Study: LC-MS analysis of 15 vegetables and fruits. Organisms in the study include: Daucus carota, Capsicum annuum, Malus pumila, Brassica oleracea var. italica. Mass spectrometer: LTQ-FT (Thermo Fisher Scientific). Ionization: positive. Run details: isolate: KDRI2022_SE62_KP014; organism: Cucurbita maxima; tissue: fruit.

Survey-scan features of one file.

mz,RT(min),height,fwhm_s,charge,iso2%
437.344,7.69,4.5e3,162,-,-
304.247,7.76,4.0e3,101,-,-
324.206,7.81,2.8e4,262,-,-
274.006,7.86,3.3e3,148,-,-
332.279,7.91,4.3e3,84,-,-
235.169,8.04,3.2e3,149,-,-
841.117,8.23,5.8e3,32,-,-
365.275,8.28,6.7e3,19,-,-
561.191,8.28,5.0e3,30,-,-
676.597,8.28,4.9e3,20,-,-
673.218,8.33,2.0e4,44,-,-
441.414,8.33,1.4e4,23,-,-
303.147,8.33,1.2e4,23,-,-
186.196,8.33,8.4e3,23,-,-
959.663,8.33,6.6e3,19,-,-
675.323,8.33,4.2e3,19,-,-
611.950,8.38,4.5e3,35,-,-
283.262,8.50,3.7e3,50,-,-
274.006,8.74,3.3e3,36,-,-
436.341,9.08,9.1e3,22,-,-
325.210,9.08,7.2e3,244,-,-
332.279,9.08,4.4e3,39,-,-
283.026,9.46,3.9e4,32,-,-
355.979,9.51,3.9e4,24,-,-
220.981,9.57,4.4e4,24,-,-
167.013,9.57,4.2e4,17,-,-
402.934,9.64,4.8e4,24,-,-
194.059,9.64,4.3e4,28,-,-
174.024,9.64,4.2e4,35,-,-
190.002,9.69,3.9e4,32,-,-
436.341,10.10,1.2e4,21,-,-
287.221,10.10,7.8e3,37,-,-
227.982,10.10,6.5e3,37,-,-
294.263,10.10,5.5e3,30,-,-
332.278,10.10,5.4e3,24,-,-
324.206,10.15,2.6e4,49,1,-
172.169,10.15,3.4e3,31,-,-
249.206,10.20,1.1e4,37,-,-
199.987,10.20,7.0e3,37,-,-
666.242,10.20,6.2e3,19,-,-
176.013,10.20,3.4e3,31,-,-
391.283,10.27,7.7e3,34,-,-
147.113,10.34,2.0e4,20,-,-
309.165,10.42,1.8e4,16,-,-
967.411,10.42,7.8e3,26,-,-
203.223,10.53,2.9e4,49,-,-
390.947,10.63,3.5e4,17,-,-
206.993,10.63,3.3e4,23,-,-
474.909,10.63,2.4e4,17,-,-
460.876,10.70,3.1e4,24,-,-
287.161,10.70,2.4e4,57,-,-
358.834,10.77,4.9e4,42,-,-
780.642,10.77,4.4e4,28,-,-
670.171,10.77,3.5e4,36,-,-
846.075,10.86,2.5e4,58,-,-
429.240,10.86,2.3e4,50,-,-
747.859,10.86,2.0e4,33,-,-
274.873,11.02,5.2e4,36,-,-
528.755,11.02,4.4e4,32,-,-
753.128,11.09,5.1e4,28,-,-
567.834,11.09,4.8e4,32,-,-
615.792,11.09,4.8e4,40,-,-
669.171,11.09,4.3e4,32,-,-
168.930,11.09,3.1e4,36,-,-
399.911,11.09,3.1e4,32,-,-
672.787,11.16,4.0e4,33,-,-
847.060,11.16,3.9e4,32,-,-
751.769,11.16,3.4e4,50,-,-
611.600,11.37,2.0e4,15,-,-
484.142,11.40,3.5e4,9,-,-
605.019,11.40,3.1e4,12,-,-
396.090,11.45,4.7e4,9,-,-
528.133,11.45,3.8e4,9,-,-
670.712,11.45,2.8e4,12,-,-
388.181,11.45,2.7e4,10,-,-
343.123,11.49,5.2e4,12,-,-
393.091,11.49,4.7e4,18,-,-
261.037,11.49,2.8e4,12,-,-
700.099,11.64,4.9e4,16,-,-
967.420,11.64,3.7e4,35,-,-
610.559,11.64,2.8e4,21,-,-
670.699,11.71,3.3e4,29,-,-
722.232,11.77,3.8e4,16,-,-
562.951,11.81,3.1e4,40,-,-
184.073,11.81,2.7e4,14,-,-
654.244,11.84,5.0e4,10,-,-
545.132,11.84,3.3e4,12,-,-
624.233,11.84,2.6e4,15,-,-
744.166,11.88,3.3e4,10,-,-
706.181,11.88,1.8e4,16,-,-
374.165,11.91,4.8e4,8,-,-
711.150,11.91,4.3e4,10,-,-
350.120,11.91,3.5e4,10,-,-
305.101,11.91,3.4e4,8,-,-
207.133,11.91,2.3e4,8,-,-
670.119,11.94,2.1e4,10,-,-
614.990,11.94,1.5e4,12,-,-
462.181,11.97,4.2e4,10,-,-
252.108,12.02,2.4e4,21,-,-
270.118,12.02,2.4e4,16,-,-
296.098,12.02,1.6e4,11,-,-
217.082,12.07,5.1e4,14,-,-
414.045,12.07,3.7e4,19,-,-
405.011,12.07,2.3e4,13,-,-
385.093,12.07,1.9e4,25,-,-
724.196,12.12,3.6e4,19,-,-
608.090,12.12,3.3e4,21,-,-
247.057,12.12,3.1e4,19,-,-
213.097,12.12,2.9e4,13,-,-
248.112,12.16,4.7e4,22,-,-
459.111,12.16,3.0e4,19,-,-
293.063,12.20,2.9e4,13,-,-
262.103,12.20,1.9e4,19,-,-
455.114,12.23,5.0e4,11,-,-
302.063,12.23,2.2e4,13,-,-
193.071,12.34,4.8e4,21,-,-
747.199,12.38,2.8e4,26,-,-
409.119,12.43,4.7e4,17,-,-
441.849,12.43,4.6e4,30,-,-
828.297,12.48,4.8e4,14,-,-
751.768,12.48,4.7e4,23,-,-
370.170,12.48,4.7e4,17,-,-
380.903,12.48,2.9e4,23,-,-
325.032,12.48,2.3e4,28,-,-
611.953,12.58,3.9e4,29,-,-
765.206,12.62,4.5e4,42,-,-
324.206,12.67,2.7e4,103,-,-
385.092,12.71,4.0e4,20,-,-
379.087,12.79,5.1e4,17,-,-
639.228,12.79,4.4e4,17,-,-
576.099,12.79,3.5e4,15,-,-
608.238,12.83,4.1e4,10,-,-
222.097,12.83,3.9e4,15,-,-
280.103,12.83,2.4e4,9,-,-
558.090,12.83,1.9e4,10,-,-
712.698,12.87,3.9e4,8,-,-
550.235,12.91,4.8e4,19,-,-
521.162,12.91,4.6e4,14,-,-
1065.298,12.91,4.2e4,34,-,-
751.776,12.96,3.4e4,35,-,-
1189.423,12.96,3.4e4,20,-,-
707.235,13.01,4.2e4,9,-,-
688.181,13.01,4.1e4,12,-,-
613.194,13.01,3.7e4,17,-,-
370.170,13.01,3.3e4,15,-,-
676.589,13.01,2.6e4,28,-,-
451.144,13.01,2.6e4,15,-,-
365.105,13.06,4.9e4,33,-,-
828.297,13.06,3.8e4,12,-,-
849.711,13.06,2.6e4,17,-,-
251.076,13.10,3.9e4,15,-,-
386.167,13.10,3.2e4,38,-,-
1120.580,13.10,3.2e4,32,-,-
846.071,13.16,3.0e4,38,-,-
1044.369,13.20,4.6e4,25,-,-
173.092,13.20,2.9e4,14,-,-
1065.314,13.25,5.1e4,29,-,-
370.083,13.25,3.4e4,31,-,-
1054.801,13.25,3.2e4,11,-,-
831.297,13.30,4.9e4,14,-,-
163.060,13.34,4.0e4,35,-,-
541.643,13.34,2.5e4,33,2,-
309.118,13.34,1.6e4,14,-,-
669.243,13.39,3.8e4,11,-,-
784.223,13.39,2.3e4,25,-,-
1135.317,13.39,1.5e4,18,-,-
964.282,13.44,4.7e4,15,-,-
900.204,13.44,4.3e4,13,-,-
425.176,13.44,4.3e4,15,-,-
886.247,13.44,3.9e4,32,1,-
441.099,13.44,2.7e4,25,-,-
223.081,13.44,2.0e4,29,-,-
558.087,13.44,1.7e4,28,-,-
249.205,13.44,1.1e4,32,-,-
576.096,13.55,3.0e4,17,-,-
547.147,13.55,1.6e4,22,-,-
242.087,13.64,4.2e4,20,-,-
767.256,13.64,3.5e4,18,-,-
279.047,13.64,1.4e4,28,-,-
991.334,13.71,4.6e4,24,-,-
207.050,13.71,1.7e4,17,-,-
670.710,13.89,4.3e4,25,-,-
611.601,13.89,2.6e4,39,-,-
675.323,13.95,5.0e4,15,-,-
673.639,13.95,4.5e4,29,-,-
614.036,13.95,2.6e4,29,-,-
611.948,14.02,2.0e4,30,-,-
335.073,14.15,4.8e4,60,-,-
758.254,14.20,4.0e4,33,-,-
261.097,14.26,7.8e3,41,-,-
383.078,14.33,1.3e4,37,-,-
410.036,14.40,9.3e3,21,-,-
325.112,14.48,4.0e4,49,-,-
723.192,14.48,1.6e4,32,-,-
531.063,14.56,3.4e4,37,-,-
382.082,14.56,2.6e4,56,-,-
219.026,14.56,1.3e4,36,-,-
702.266,14.56,1.0e4,33,-,-
263.016,14.56,9.9e3,21,-,-
369.010,14.63,2.9e4,43,-,-
621.235,14.63,9.9e3,22,-,-
229.974,14.63,9.6e3,32,-,-
492.173,14.68,2.3e4,23,-,-
241.154,14.68,2.2e4,32,-,-
397.055,14.68,1.6e4,28,-,-
476.160,14.68,1.5e4,48,-,-
351.014,14.77,1.8e4,33,-,-
365.105,14.77,1.6e4,49,-,-
206.102,14.77,1.0e4,32,-,-
427.016,14.86,4.6e4,40,-,-
426.008,14.86,1.4e4,28,-,-
573.104,14.86,1.2e4,24,-,-
391.284,14.86,1.0e4,365,-,-
380.973,14.86,8.9e3,16,-,-
751.130,14.95,3.0e4,55,1,-
314.144,14.95,2.8e4,76,-,-
588.061,14.95,2.5e4,40,-,-
329.006,14.95,1.9e4,32,-,-
287.980,14.95,1.8e4,32,-,-
522.202,14.95,1.2e4,53,-,-
279.047,14.95,5.1e3,54,-,-
615.035,15.02,3.2e4,59,-,-
611.605,15.02,9.8e3,59,-,-
436.984,15.09,2.0e4,41,-,-
807.065,15.09,1.4e4,40,-,-
326.071,15.09,1.1e4,50,-,-
621.049,15.17,4.1e4,50,-,-
630.009,15.17,1.2e4,15,-,-
404.034,15.24,4.8e4,40,2,-
238.092,15.24,4.7e4,45,-,-
175.023,15.24,1.7e4,45,-,-
442.974,15.24,1.1e4,32,-,-
409.112,15.24,9.2e3,32,-,-
385.060,15.29,4.8e4,45,-,-
673.218,15.29,4.1e4,86,-,-
599.057,15.29,3.5e4,40,-,-
308.021,15.29,3.3e4,45,-,-
429.024,15.29,3.1e4,54,-,-
215.016,15.29,2.2e4,54,-,-
372.113,15.29,2.1e4,24,-,-
959.669,15.29,1.4e4,66,-,-
225.060,15.29,7.9e3,24,-,-
672.803,15.29,6.1e3,61,-,-
402.087,15.34,4.3e4,45,-,-
500.047,15.34,3.2e4,36,2,-
407.045,15.34,2.7e4,54,-,-
750.202,15.34,2.7e4,112,-,-
671.960,15.34,2.4e4,76,-,-
964.823,15.34,2.1e4,109,-,-
967.417,15.34,1.4e4,88,-,-
291.011,15.34,1.2e4,31,-,-
601.047,15.41,2.1e4,45,-,-
435.975,15.41,1.4e4,49,-,-
162.076,15.48,4.3e4,54,-,-
470.000,15.48,8.1e3,25,-,-
673.634,15.48,7.2e3,39,-,-
647.073,15.62,3.0e4,59,1,-
615.115,15.62,7.2e3,37,-,-
286.102,15.62,7.0e3,32,-,-
417.064,15.62,5.1e3,27,-,-
207.134,15.77,8.9e3,62,-,-
193.070,15.85,5.5e3,113,-,-
750.982,15.85,5.0e3,39,-,-
417.060,15.85,4.8e3,135,-,-
611.953,15.85,4.6e3,64,-,-
579.111,16.03,6.2e3,72,-,-
351.013,16.27,1.5e4,72,-,-
611.599,16.35,6.4e3,33,-,-
675.321,16.35,3.6e3,43,-,-
673.219,16.44,2.1e4,135,-,-
379.966,16.44,2.1e4,53,-,-
426.008,16.44,1.8e4,113,-,-
383.078,16.44,1.0e4,20,-,-
226.128,16.44,6.4e3,64,-,-
846.068,16.44,5.8e3,33,-,-
607.079,16.44,5.6e3,104,-,-
219.027,16.52,7.3e3,18,-,-
460.202,16.52,5.3e3,51,-,-
437.345,16.60,4.2e3,150,-,-
380.972,16.67,6.0e3,78,-,-
369.010,16.67,5.2e3,46,-,-
204.086,16.83,1.7e4,486,-,-
590.067,16.83,4.2e3,51,-,-
235.169,16.83,3.4e3,96,-,-
618.031,17.04,3.1e3,70,-,-
1120.604,17.12,6.1e3,76,-,-
325.210,17.20,8.4e3,870,-,-
612.644,17.28,1.2e4,194,-,-
397.055,17.28,8.0e3,162,-,-
281.006,17.28,4.5e3,32,-,-
620.041,17.28,4.0e3,78,-,-
847.060,17.35,4.9e3,84,-,-
671.962,17.43,9.1e3,58,-,-
751.767,17.50,5.0e3,54,-,-
322.106,17.58,6.1e3,50,-,-
650.202,17.58,3.6e3,27,-,-
839.159,17.74,6.1e3,27,-,-
967.412,17.81,6.7e3,99,-,-
959.674,17.81,6.4e3,54,-,-
310.085,17.88,4.2e3,48,-,-
277.103,17.94,3.4e3,38,-,-
207.158,18.01,4.1e3,40,-,-
177.039,18.09,7.1e3,52,-,-
283.262,18.22,4.6e3,89,-,-
484.116,18.27,6.3e3,47,-,-
325.043,18.40,8.4e3,75,-,-
407.043,18.40,3.9e3,16,-,-
242.562,18.40,3.8e3,20,-,-
281.006,18.47,3.6e3,43,-,-
390.121,18.71,9.0e3,84,-,-
962.243,18.71,6.9e3,75,-,-
841.131,18.77,3.7e3,32,-,-
671.961,18.82,7.4e3,62,-,-
383.078,18.82,3.4e3,47,-,-
674.479,18.99,7.5e3,28,-,-
222.097,19.06,3.6e3,34,-,-
670.703,19.21,4.4e3,40,-,-
478.193,19.33,4.0e3,64,-,-
436.341,19.38,1.4e4,271,-,-
524.196,19.44,3.1e4,78,1,9
847.066,19.44,5.4e3,32,-,-
294.263,19.44,5.1e3,196,-,-
674.483,19.58,7.3e3,89,-,-
362.143,19.58,5.3e3,55,-,-
437.343,19.67,5.0e3,164,-,-
226.128,19.67,4.7e3,66,-,-
297.082,19.74,1.0e4,97,-,-
354.320,19.80,3.0e3,66,-,-
543.129,19.84,8.2e3,17,-,-
298.081,19.84,3.7e3,30,-,-
535.349,19.84,3.0e3,14,-,-
522.201,19.90,1.5e4,21,-,-
686.249,19.90,8.1e3,21,-,-
671.959,19.90,7.0e3,17,-,-
198.097,19.90,7.0e3,106,-,-
670.707,19.90,4.6e3,47,-,-
235.169,19.90,3.3e3,94,-,-
331.319,19.96,3.3e3,39,-,-
181.070,20.02,3.1e3,70,-,-
332.278,20.08,7.2e3,121,-,-
304.247,20.08,4.8e3,99,-,-
145.049,20.17,9.5e3,141,-,-
671.964,20.30,4.6e4,25,-,-
615.790,20.30,3.1e4,35,-,-
839.159,20.30,2.4e4,34,-,-
1124.110,20.30,2.3e4,25,-,-
751.768,20.30,2.1e4,39,-,-
333.299,20.30,8.0e3,16,-,-
612.645,20.37,4.8e4,31,-,-
843.093,20.37,4.7e4,29,-,-
748.642,20.37,3.3e4,29,-,-
962.244,20.37,3.2e4,26,-,-
847.053,20.37,1.9e4,26,-,-
182.081,20.44,3.5e4,31,-,-
402.087,20.44,3.1e4,18,-,-
175.023,20.44,3.0e4,21,-,-
308.020,20.44,2.5e4,22,-,-
423.016,20.44,2.3e4,18,-,-
215.016,20.44,2.1e4,13,-,-
427.016,20.44,1.5e4,54,-,-
610.566,20.50,2.0e4,39,-,-
429.024,20.50,1.9e4,18,-,-
420.185,20.58,3.4e4,15,-,-
343.149,20.66,2.5e4,20,-,-
360.149,20.66,1.7e4,129,-,-
619.040,20.66,1.4e4,23,-,-
524.194,20.66,1.2e4,23,-,-
324.128,20.91,1.1e4,45,-,-
613.681,20.91,9.5e3,22,-,-
390.120,20.91,7.5e3,73,-,-
284.170,20.97,7.5e3,32,-,-
342.175,21.11,1.0e4,92,-,-
428.212,21.19,9.2e3,41,-,-
325.113,21.19,6.6e3,154,-,-
332.279,21.19,6.0e3,176,-,-
474.219,21.19,4.4e3,17,-,-
206.102,21.26,5.6e3,19,-,-
437.344,21.34,3.9e3,130,-,-
651.111,21.43,7.8e3,23,-,-
416.140,21.43,7.4e3,143,-,-
333.298,21.43,4.2e3,149,-,-
308.078,21.51,5.1e4,32,2,-
324.206,21.51,3.6e4,899,-,-
455.138,21.51,2.8e4,28,2,-
484.116,21.51,1.9e4,32,-,-
403.097,21.51,1.1e4,23,-,-
959.679,21.51,5.8e3,41,-,-
275.567,21.51,5.5e3,18,-,-
1122.363,21.51,5.3e3,47,-,-
198.097,21.51,4.0e3,105,-,-
478.140,21.59,1.9e4,32,2,-
411.130,21.59,1.7e4,27,-,-
711.123,21.59,9.4e3,41,-,-
355.072,21.59,6.9e3,27,-,-
319.099,21.59,6.2e3,51,-,-
846.079,21.59,6.0e3,37,-,-
223.063,21.59,3.4e3,163,-,-
335.073,21.65,2.2e4,41,-,-
400.145,21.65,1.6e4,151,-,-
381.078,21.65,8.1e3,92,-,-
